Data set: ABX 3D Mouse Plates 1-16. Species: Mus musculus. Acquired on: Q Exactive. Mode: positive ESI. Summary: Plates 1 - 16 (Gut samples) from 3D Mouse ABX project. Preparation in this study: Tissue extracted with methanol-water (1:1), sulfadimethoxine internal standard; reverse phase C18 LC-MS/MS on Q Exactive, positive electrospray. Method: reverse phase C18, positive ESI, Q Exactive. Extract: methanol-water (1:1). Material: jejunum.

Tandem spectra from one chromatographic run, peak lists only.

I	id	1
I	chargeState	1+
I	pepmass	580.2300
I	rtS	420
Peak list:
57.071(44),
75.926(64),
91.928(77),
104.107(373),
184.074(76),
227.936(625),
245.946(60),
256.939(280),
283.962(1000),
294.955(97)
$$$$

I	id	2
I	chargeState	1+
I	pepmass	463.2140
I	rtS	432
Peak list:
91.928(42),
168.958(258),
172.953(81),
186.968(1000),
204.978(261),
210.967(54),
224.984(234),
228.979(66),
242.973(36),
242.994(250),
295.797(38),
354.017(44),
407.186(50),
449.199(255),
463.214(169)
$$$$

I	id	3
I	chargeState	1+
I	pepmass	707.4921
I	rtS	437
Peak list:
52.060(45),
91.929(74),
184.074(371),
707.493(1000)
$$$$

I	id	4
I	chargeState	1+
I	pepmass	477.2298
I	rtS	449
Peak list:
154.942(64),
172.953(262),
182.973(62),
200.983(1000),
210.968(74),
218.995(374),
228.979(108),
230.247(59),
239.000(104),
257.010(212),
272.007(52),
350.732(59),
421.200(71),
449.198(125),
477.229(106)
$$$$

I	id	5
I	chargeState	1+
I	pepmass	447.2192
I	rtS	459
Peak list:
98.985(238),
134.982(70),
154.942(68),
155.010(603),
168.958(132),
183.042(691),
186.969(1000),
204.980(290),
313.271(109),
433.204(251)
$$$$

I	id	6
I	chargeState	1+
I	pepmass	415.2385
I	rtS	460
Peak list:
196.957(65),
295.198(100),
313.206(1000),
331.216(402),
369.233(116),
395.841(72)
$$$$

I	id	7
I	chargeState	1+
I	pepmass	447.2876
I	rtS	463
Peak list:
57.034(22),
69.070(26),
81.070(29),
98.984(361),
108.896(20),
134.982(23),
155.011(800),
168.958(90),
172.952(32),
183.042(1000),
184.074(28),
186.968(537),
204.979(181),
228.144(22),
303.000(23),
378.371(23),
433.203(79)
$$$$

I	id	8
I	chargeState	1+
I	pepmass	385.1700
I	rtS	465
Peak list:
131.000(127),
140.985(233),
143.000(171),
155.001(193),
157.016(116),
167.000(159),
169.016(244),
170.995(183),
174.990(484),
177.021(141),
181.016(104),
183.032(130),
185.011(225),
186.990(158),
189.006(1000),
190.999(107),
197.011(127),
201.006(117),
203.021(185),
205.016(169),
207.031(104),
209.011(192),
211.027(233),
215.020(218),
223.027(165),
237.042(141),
249.042(109),
385.168(833)
$$$$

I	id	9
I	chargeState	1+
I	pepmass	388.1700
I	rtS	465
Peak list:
132.996(186),
142.981(235),
144.996(155),
156.996(211),
159.012(141),
168.996(179),
171.011(259),
172.991(218),
176.986(430),
183.012(101),
185.027(125),
187.007(225),
188.986(174),
191.001(1000),
192.004(100),
192.996(167),
193.033(102),
199.006(122),
203.001(127),
205.017(220),
207.012(149),
209.027(133),
211.006(113),
213.022(207),
217.015(183),
225.022(190),
239.038(113),
388.167(347)
$$$$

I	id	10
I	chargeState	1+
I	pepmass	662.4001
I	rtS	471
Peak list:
55.935(95),
59.050(40),
72.938(74),
90.947(43),
139.992(60),
158.003(60),
165.972(199),
173.013(44),
183.982(74),
194.926(43),
221.026(61),
228.059(78),
230.074(53),
239.038(62),
340.150(105),
358.158(311),
359.168(1000),
360.169(89),
379.744(46),
411.667(49),
430.528(51)
$$$$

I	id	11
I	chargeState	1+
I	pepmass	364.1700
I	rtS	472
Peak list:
132.996(409),
142.980(365),
144.996(318),
155.016(219),
156.996(306),
159.011(444),
168.996(282),
171.012(463),
172.991(251),
176.986(676),
179.017(246),
181.032(191),
183.011(264),
185.027(327),
187.007(498),
191.001(1000),
193.032(231),
201.022(259),
203.001(357),
205.016(463),
211.006(248),
213.022(479),
225.022(494),
227.038(335),
231.033(695),
265.053(268),
267.069(256),
364.167(383)
$$$$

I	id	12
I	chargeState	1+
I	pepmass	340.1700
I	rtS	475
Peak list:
132.996(149),
142.980(104),
144.996(125),
155.017(92),
156.996(111),
159.012(182),
167.016(78),
169.032(170),
171.012(188),
172.991(195),
173.027(143),
176.986(466),
183.048(118),
185.027(139),
187.006(307),
191.001(1000),
192.004(160),
201.022(171),
203.001(139),
205.017(297),
213.022(114),
217.017(87),
227.038(332),
228.043(94),
231.033(92),
241.054(220),
337.147(104),
340.166(132)
$$$$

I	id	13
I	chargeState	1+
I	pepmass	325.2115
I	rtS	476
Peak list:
62.061(33),
81.070(43),
95.085(38),
114.883(35),
168.911(29),
181.196(31),
319.103(32),
325.212(1000)
$$$$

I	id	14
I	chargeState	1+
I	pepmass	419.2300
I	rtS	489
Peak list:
53.994(34),
57.071(36),
118.964(51),
129.823(41),
130.964(188),
131.001(100),
148.975(227),
158.997(57),
166.985(1000),
175.911(44),
187.027(97),
191.021(583),
203.021(72),
204.027(43),
205.037(702),
213.043(45),
217.038(202),
218.046(58),
219.054(480),
373.226(66),
419.231(70)
$$$$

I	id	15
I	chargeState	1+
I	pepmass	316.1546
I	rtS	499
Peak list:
74.938(231),
115.964(725),
133.975(387),
133.986(49),
216.872(49),
316.155(1000)
$$$$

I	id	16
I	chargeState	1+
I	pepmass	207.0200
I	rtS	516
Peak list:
115.964(1000),
116.972(57),
133.975(396),
156.991(41),
165.113(29),
165.991(79),
184.002(124)
$$$$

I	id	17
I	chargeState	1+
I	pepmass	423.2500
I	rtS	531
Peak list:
113.000(246),
116.972(359),
116.985(135),
131.000(87),
143.000(86),
145.016(233),
157.016(139),
158.995(346),
167.037(85),
169.027(145),
170.996(140),
173.011(825),
174.990(739),
177.006(549),
181.052(234),
185.011(248),
187.027(356),
189.006(794),
191.023(206),
195.068(230),
199.027(99),
203.022(139),
213.043(85),
237.115(95),
341.200(430),
359.210(1000),
360.213(120),
377.220(565)
$$$$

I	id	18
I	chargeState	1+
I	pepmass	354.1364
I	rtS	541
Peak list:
55.055(23),
57.070(30),
71.086(81),
72.937(34),
90.948(43),
95.016(26),
95.086(21),
113.964(106),
146.974(29),
154.979(45),
156.995(456),
169.136(24),
172.990(77),
175.005(662),
181.144(24),
191.001(42),
198.021(48),
217.998(100),
218.887(22),
218.995(1000),
237.005(186),
242.011(109),
308.899(38),
313.112(21),
314.294(22),
331.121(179)
$$$$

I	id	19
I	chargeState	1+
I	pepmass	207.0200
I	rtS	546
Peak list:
113.964(21),
115.964(1000),
116.972(60),
133.975(378),
148.087(23),
156.991(39),
165.114(36),
165.991(64),
166.098(24),
184.002(118)
$$$$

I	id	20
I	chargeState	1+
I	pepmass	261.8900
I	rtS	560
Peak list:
53.971(890),
158.845(1000),
257.077(987)
$$$$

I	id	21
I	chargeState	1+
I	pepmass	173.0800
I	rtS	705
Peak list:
62.929(56),
64.928(20),
130.967(22),
148.977(1000),
149.940(51),
149.981(77),
150.975(780),
162.993(48),
173.082(112)
$$$$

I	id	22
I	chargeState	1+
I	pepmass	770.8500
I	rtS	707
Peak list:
90.977(446),
158.964(492),
195.004(22),
226.952(1000),
362.927(163),
430.914(72)
$$$$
